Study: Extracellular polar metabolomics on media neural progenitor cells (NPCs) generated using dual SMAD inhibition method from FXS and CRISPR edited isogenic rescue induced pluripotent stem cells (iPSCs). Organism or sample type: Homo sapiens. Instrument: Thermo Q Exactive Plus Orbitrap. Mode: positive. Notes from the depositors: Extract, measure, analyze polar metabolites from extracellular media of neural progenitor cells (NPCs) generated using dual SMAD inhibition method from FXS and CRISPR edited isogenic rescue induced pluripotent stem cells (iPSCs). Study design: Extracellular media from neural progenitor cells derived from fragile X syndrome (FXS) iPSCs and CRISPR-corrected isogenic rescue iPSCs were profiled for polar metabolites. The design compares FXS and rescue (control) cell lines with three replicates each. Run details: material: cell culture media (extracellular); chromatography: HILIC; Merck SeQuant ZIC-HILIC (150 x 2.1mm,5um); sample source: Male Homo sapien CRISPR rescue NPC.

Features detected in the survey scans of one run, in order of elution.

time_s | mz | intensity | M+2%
123 | 772.503 | 1.1e5 | -
123 | 744.029 | 8.6e4 | -
123 | 702.042 | 8.2e4 | -
124 | 158.154 | 4.9e5 | -
124 | 288.253 | 2.8e5 | -
124 | 284.206 | 1.7e5 | -
124 | 719.467 | 1.7e5 | -
124 | 768.498 | 1.1e5 | -
124 | 420.202 | 1.1e5 | -
124 | 720.556 | 1.1e5 | -
124 | 172.170 | 1.0e5 | -
124 | 95.086 | 8.3e4 | -
124 | 280.175 | 7.9e4 | -
126 | 263.149 | 1.4e5 | -
126 | 228.196 | 1.3e5 | -
126 | 401.159 | 1.1e5 | -
126 | 283.117 | 9.6e4 | -
126 | 621.393 | 8.9e4 | -
126 | 101.060 | 7.8e4 | -
126 | 167.107 | 7.4e4 | -
126 | 103.076 | 6.9e4 | -
126 | 121.101 | 6.3e4 | -
127 | 223.154 | 2.1e5 | -
127 | 219.123 | 1.6e5 | -
127 | 301.075 | 1.2e5 | -
127 | 487.800 | 1.1e5 | -
127 | 353.254 | 1.1e5 | -
127 | 115.076 | 9.3e4 | -
127 | 727.557 | 8.0e4 | -
127 | 139.136 | 7.4e4 | -
129 | 443.272 | 4.0e5 | -
129 | 465.285 | 2.3e5 | -
129 | 379.248 | 1.5e5 | -
129 | 824.484 | 1.5e5 | -
129 | 163.133 | 8.7e4 | -
129 | 218.154 | 8.4e4 | -
129 | 137.096 | 8.1e4 | -
129 | 277.078 | 7.9e4 | -
129 | 111.081 | 7.3e4 | -
129 | 97.992 | 6.5e4 | -
130 | 421.259 | 4.0e5 | -
130 | 736.432 | 3.7e5 | -
130 | 399.246 | 2.9e5 | -
130 | 780.457 | 2.7e5 | -
130 | 251.185 | 2.0e5 | -
130 | 190.126 | 1.7e5 | -
130 | 740.461 | 1.7e5 | -
130 | 377.233 | 1.7e5 | -
130 | 498.310 | 1.4e5 | -
130 | 509.312 | 9.6e4 | -
130 | 169.086 | 8.8e4 | -
131 | 692.406 | 5.1e5 | -
131 | 123.081 | 2.6e5 | -
131 | 696.437 | 2.5e5 | -
131 | 571.687 | 2.4e5 | -
131 | 586.362 | 1.9e5 | -
131 | 401.262 | 1.9e5 | -
131 | 487.298 | 1.7e5 | -
131 | 848.512 | 1.0e5 | -
131 | 139.075 | 8.4e4 | -
131 | 155.107 | 6.0e4 | -
133 | 608.385 | 5.8e5 | -
133 | 652.411 | 3.9e5 | -
133 | 557.011 | 3.1e5 | -
133 | 804.487 | 2.7e5 | -
133 | 542.336 | 2.5e5 | -
133 | 601.038 | 1.6e5 | -
133 | 826.498 | 1.4e5 | -
133 | 616.047 | 9.9e4 | -
133 | 153.066 | 9.4e4 | -
133 | 258.242 | 7.8e4 | -
134 | 760.460 | 4.5e5 | -
134 | 782.473 | 3.6e5 | -
134 | 527.661 | 2.5e5 | -
134 | 512.985 | 1.6e5 | -
134 | 183.101 | 1.4e5 | -
134 | 230.248 | 1.2e5 | -
134 | 109.101 | 1.0e5 | -
134 | 399.177 | 9.2e4 | -
134 | 394.222 | 8.3e4 | -
134 | 271.178 | 8.1e4 | -
136 | 516.301 | 5.2e5 | -
136 | 518.317 | 3.9e5 | -
136 | 196.133 | 1.5e5 | -
136 | 209.138 | 1.4e5 | -
136 | 287.081 | 1.1e5 | -
136 | 244.190 | 1.1e5 | -
137 | 540.330 | 3.9e5 | -
137 | 274.274 | 3.7e5 | -
137 | 472.275 | 3.6e5 | -
137 | 226.180 | 3.2e5 | -
137 | 496.304 | 2.0e5 | -
137 | 179.064 | 1.8e5 | -
137 | 122.096 | 6.7e4 | -
139 | 193.143 | 1.8e5 | -
139 | 304.248 | 1.4e5 | -
139 | 188.143 | 1.3e5 | -
139 | 343.295 | 1.1e5 | -
140 | 197.165 | 4.7e5 | -
140 | 165.031 | 2.5e5 | -
140 | 156.138 | 2.1e5 | -
140 | 428.249 | 1.8e5 | -
140 | 128.954 | 9.8e4 | -
140 | 265.112 | 8.4e4 | -
140 | 160.097 | 7.9e4 | -
140 | 519.320 | 7.0e4 | -
140 | 178.114 | 5.9e4 | -
142 | 174.128 | 9.3e4 | -
143 | 327.201 | 3.7e5 | -
143 | 221.170 | 2.0e5 | -
143 | 255.120 | 1.5e5 | -
143 | 212.164 | 1.3e5 | -
143 | 236.035 | 1.1e5 | -
143 | 169.072 | 1.1e5 | -
143 | 422.373 | 8.0e4 | -
144 | 194.081 | 4.7e5 | -
144 | 116.071 | 4.0e5 | -
144 | 172.133 | 3.4e5 | -
144 | 188.037 | 2.7e5 | -
144 | 128.107 | 2.4e5 | -
144 | 306.263 | 2.2e5 | -
144 | 128.126 | 1.6e5 | -
144 | 371.227 | 1.4e5 | -
144 | 174.149 | 1.1e5 | -
144 | 335.130 | 1.1e5 | -
144 | 122.072 | 9.9e4 | -
144 | 170.117 | 7.5e4 | -
144 | 163.123 | 7.4e4 | -
144 | 382.279 | 7.3e4 | -
146 | 239.139 | 5.6e5 | -
146 | 256.175 | 3.7e5 | -
146 | 215.978 | 2.9e5 | -
146 | 91.055 | 2.9e5 | -
146 | 282.114 | 2.2e5 | -
146 | 186.112 | 1.6e5 | -
146 | 134.063 | 1.6e5 | -
146 | 144.102 | 1.4e5 | -
146 | 259.942 | 1.3e5 | -
146 | 195.106 | 1.2e5 | -
146 | 210.112 | 1.0e5 | -
146 | 84.045 | 1.0e5 | -
146 | 129.066 | 9.8e4 | -
146 | 164.092 | 7.4e4 | -
146 | 168.113 | 7.2e4 | -
147 | 133.086 | 3.4e5 | -
147 | 142.097 | 1.3e5 | -
147 | 151.086 | 1.3e5 | -
147 | 102.055 | 1.1e5 | -
147 | 228.232 | 1.1e5 | -
147 | 211.107 | 1.1e5 | -
147 | 152.118 | 9.8e4 | -
147 | 229.118 | 9.7e4 | -
147 | 189.123 | 8.1e4 | -
149 | 490.285 | 2.4e5 | -
149 | 194.092 | 1.9e5 | -
149 | 555.353 | 1.4e5 | -
149 | 177.112 | 1.4e5 | -
150 | 430.264 | 4.9e5 | -
150 | 525.230 | 4.7e5 | -
150 | 393.152 | 4.5e5 | -
150 | 437.177 | 4.5e5 | -
150 | 474.290 | 4.4e5 | -
150 | 541.262 | 3.9e5 | -
150 | 592.353 | 3.8e5 | -
150 | 444.243 | 3.2e5 | -
150 | 613.282 | 3.1e5 | -
150 | 458.259 | 3.0e5 | -
150 | 400.217 | 2.8e5 | -
150 | 585.288 | 2.7e5 | -
150 | 657.308 | 2.6e5 | -
150 | 386.201 | 2.6e5 | -
150 | 680.405 | 2.6e5 | -
150 | 488.269 | 2.6e5 | -
150 | 326.180 | 2.5e5 | -
150 | 533.340 | 2.3e5 | -
150 | 717.365 | 2.3e5 | -
150 | 569.351 | 2.2e5 | -
150 | 407.167 | 2.1e5 | -
150 | 488.306 | 2.1e5 | -
150 | 539.246 | 2.1e5 | -
150 | 576.322 | 2.0e5 | -
150 | 445.287 | 2.0e5 | -
150 | 502.285 | 1.9e5 | -
150 | 430.228 | 1.9e5 | -
150 | 621.392 | 1.9e5 | -
150 | 440.321 | 1.9e5 | -
150 | 500.379 | 1.8e5 | -
150 | 701.334 | 1.8e5 | -
150 | 556.405 | 1.7e5 | -
150 | 296.037 | 1.7e5 | -
150 | 94.065 | 1.6e5 | -
150 | 613.377 | 1.6e5 | -
150 | 503.311 | 1.5e5 | -
150 | 162.112 | 1.5e5 | -
150 | 126.091 | 1.4e5 | -
150 | 789.386 | 1.4e5 | -
150 | 112.040 | 1.3e5 | -
150 | 435.163 | 1.3e5 | -
150 | 269.295 | 1.3e5 | -
150 | 498.239 | 1.1e5 | -
150 | 128.118 | 1.0e5 | -
152 | 298.186 | 5.2e5 | -
152 | 192.138 | 3.2e5 | -
152 | 370.207 | 3.2e5 | -
152 | 414.233 | 2.6e5 | -
152 | 296.135 | 2.4e5 | -
152 | 673.339 | 2.2e5 | -
152 | 495.220 | 1.9e5 | -
152 | 532.296 | 1.9e5 | -
152 | 204.138 | 1.9e5 | -
152 | 498.363 | 1.8e5 | -
152 | 724.432 | 1.7e5 | -
152 | 98.060 | 1.5e5 | -
152 | 489.313 | 1.5e5 | -
152 | 384.222 | 1.4e5 | -
152 | 140.082 | 1.3e5 | -
152 | 212.149 | 1.2e5 | -
152 | 444.279 | 1.2e5 | -
152 | 211.180 | 1.1e5 | -
152 | 509.199 | 1.1e5 | -
152 | 189.113 | 1.0e5 | -
152 | 368.424 | 9.7e4 | -
153 | 145.133 | 5.9e5 | -
153 | 267.144 | 3.4e5 | -
153 | 161.165 | 2.6e5 | -
153 | 222.112 | 1.3e5 | -
153 | 143.118 | 1.1e5 | -
154 | 497.235 | 5.1e5 | -
154 | 481.204 | 4.9e5 | -
154 | 79.055 | 4.7e5 | -
154 | 80.050 | 3.8e5 | -
154 | 629.314 | 3.5e5 | -
154 | 636.379 | 3.3e5 | -
154 | 451.193 | 3.1e5 | -
154 | 569.256 | 3.1e5 | -
154 | 233.078 | 2.9e5 | -
154 | 363.141 | 2.7e5 | -
154 | 356.191 | 2.5e5 | -
154 | 79.042 | 2.4e5 | -
154 | 311.169 | 2.4e5 | -
154 | 87.044 | 2.0e5 | -
154 | 175.096 | 2.0e5 | -
154 | 319.115 | 2.0e5 | -
154 | 391.136 | 2.0e5 | -
154 | 467.301 | 1.7e5 | -
154 | 141.006 | 1.6e5 | -
154 | 269.100 | 1.6e5 | -
154 | 421.146 | 1.5e5 | -
154 | 481.298 | 1.4e5 | -
154 | 182.033 | 1.4e5 | -
154 | 208.097 | 1.4e5 | -
154 | 221.993 | 1.4e5 | -
154 | 349.183 | 1.2e5 | -
154 | 465.173 | 1.1e5 | -
156 | 226.012 | 2.6e5 | -
156 | 446.259 | 2.2e5 | -
156 | 133.097 | 1.9e5 | -
156 | 241.154 | 1.8e5 | -
156 | 105.074 | 1.5e5 | -
157 | 114.131 | 5.0e5 | -
157 | 254.159 | 2.4e5 | -
157 | 136.021 | 1.7e5 | -
157 | 342.175 | 1.7e5 | -
157 | 154.086 | 1.5e5 | -
157 | 549.331 | 1.3e5 | -
157 | 577.367 | 1.3e5 | -
157 | 635.485 | 1.3e5 | -
159 | 284.170 | 4.6e5 | -
159 | 212.118 | 2.9e5 | -
159 | 232.040 | 2.7e5 | -
159 | 150.077 | 2.2e5 | -
159 | 312.165 | 2.0e5 | -
159 | 518.280 | 1.7e5 | -
159 | 219.122 | 1.6e5 | -
159 | 312.201 | 1.4e5 | -
159 | 599.378 | 1.4e5 | -
159 | 546.311 | 1.4e5 | -
159 | 340.196 | 1.4e5 | -
159 | 474.254 | 1.3e5 | -
159 | 178.072 | 1.3e5 | -
159 | 442.337 | 1.2e5 | -
159 | 614.446 | 1.2e5 | -
159 | 296.170 | 1.2e5 | -
159 | 377.120 | 1.1e5 | -
159 | 164.057 | 1.0e5 | -
159 | 542.265 | 8.3e4 | -
160 | 386.238 | 5.1e5 | -
160 | 91.055 | 4.4e5 | -
160 | 83.061 | 4.3e5 | -
160 | 114.069 | 2.8e5 | -
160 | 355.196 | 9.7e4 | -
161 | 133.076 | 4.9e5 | -
161 | 172.097 | 4.1e5 | -
161 | 565.362 | 1.1e5 | -
161 | 546.487 | 1.0e5 | -
161 | 428.249 | 1.0e5 | -
161 | 248.170 | 9.2e4 | -
161 | 75.056 | 8.0e4 | -
161 | 270.154 | 7.5e4 | -
163 | 138.091 | 2.5e5 | -
164 | 244.290 | 2.2e5 | -
164 | 740.463 | 9.3e4 | -
164 | 188.128 | 8.8e4 | -
164 | 303.141 | 8.6e4 | -
166 | 534.311 | 1.2e5 | -
166 | 126.091 | 1.1e5 | -
166 | 410.186 | 8.7e4 | -
166 | 445.288 | 7.8e4 | -
166 | 118.090 | 7.4e4 | -
167 | 717.366 | 1.3e5 | -
167 | 98.097 | 7.4e4 | -
169 | 173.078 | 1.0e5 | -
169 | 142.159 | 1.0e5 | -
170 | 123.040 | 4.7e5 | -
170 | 201.123 | 4.7e5 | -
170 | 89.060 | 3.4e5 | -
170 | 138.066 | 3.0e5 | -
170 | 143.081 | 3.0e5 | -
170 | 168.123 | 1.7e5 | -
170 | 178.114 | 1.6e5 | -
170 | 204.123 | 1.3e5 | -
170 | 189.052 | 8.9e4 | -
170 | 154.072 | 8.0e4 | -
170 | 148.116 | 6.0e4 | -
171 | 358.206 | 2.4e5 | -
171 | 151.032 | 1.6e5 | -
171 | 120.056 | 1.2e5 | -
171 | 498.239 | 9.5e4 | -
171 | 249.144 | 8.2e4 | -
171 | 194.129 | 6.8e4 | -
171 | 694.421 | 6.1e4 | -
173 | 206.139 | 2.3e5 | -
173 | 761.392 | 1.2e5 | -
173 | 578.338 | 1.1e5 | -
173 | 161.071 | 5.6e4 | -
174 | 119.060 | 3.8e5 | -
174 | 118.091 | 1.1e5 | -
174 | 118.069 | 1.0e5 | -
174 | 119.085 | 6.3e4 | -
174 | 193.154 | 6.2e4 | -
176 | 343.056 | 8.5e4 | -
176 | 583.271 | 8.0e4 | -
176 | 125.038 | 7.3e4 | -
176 | 372.186 | 5.7e4 | -
177 | 296.043 | 2.9e5 | -
177 | 341.060 | 1.8e5 | -
177 | 171.185 | 1.2e5 | -
177 | 116.053 | 1.1e5 | -
177 | 301.205 | 8.6e4 | -
177 | 210.123 | 6.4e4 | -
179 | 91.055 | 5.3e5 | -
179 | 304.299 | 3.4e5 | -
179 | 134.063 | 1.0e5 | -
179 | 256.041 | 9.4e4 | -
179 | 191.081 | 8.9e4 | -
179 | 344.040 | 7.7e4 | -
179 | 405.199 | 7.4e4 | -
179 | 250.987 | 6.1e4 | -
179 | 255.243 | 5.8e4 | -
179 | 275.110 | 5.7e4 | -
180 | 314.180 | 2.4e5 | -
180 | 342.045 | 1.4e5 | -
180 | 342.058 | 1.1e5 | -
180 | 278.083 | 1.0e5 | -
180 | 277.098 | 8.7e4 | -
181 | 298.041 | 1.2e5 | -
181 | 197.128 | 6.2e4 | -
183 | 175.144 | 1.8e5 | -
183 | 105.045 | 1.5e5 | -
183 | 115.075 | 9.7e4 | -
183 | 252.144 | 8.5e4 | -
183 | 72.045 | 7.2e4 | -
183 | 222.116 | 6.8e4 | -
184 | 108.045 | 7.5e4 | -
184 | 178.107 | 6.1e4 | -
184 | 139.123 | 5.8e4 | -
186 | 310.248 | 4.5e5 | -
186 | 123.049 | 2.9e5 | -
186 | 89.071 | 1.2e5 | -
186 | 366.160 | 8.5e4 | -
186 | 177.102 | 8.2e4 | -
186 | 313.175 | 6.6e4 | -
186 | 75.056 | 5.6e4 | -
187 | 402.233 | 2.1e5 | -
187 | 383.217 | 9.4e4 | -
187 | 186.076 | 8.8e4 | -
187 | 335.130 | 8.7e4 | -
187 | 190.050 | 7.9e4 | -
187 | 555.241 | 7.9e4 | -
187 | 474.254 | 7.7e4 | -
187 | 208.154 | 7.6e4 | -
187 | 163.112 | 6.5e4 | -
187 | 356.227 | 5.7e4 | -
189 | 81.017 | 1.2e5 | -
189 | 181.108 | 6.7e4 | -
190 | 430.228 | 1.1e5 | -
190 | 400.244 | 7.9e4 | -
190 | 127.050 | 7.6e4 | -
190 | 208.108 | 7.3e4 | -
191 | 96.045 | 3.2e5 | -
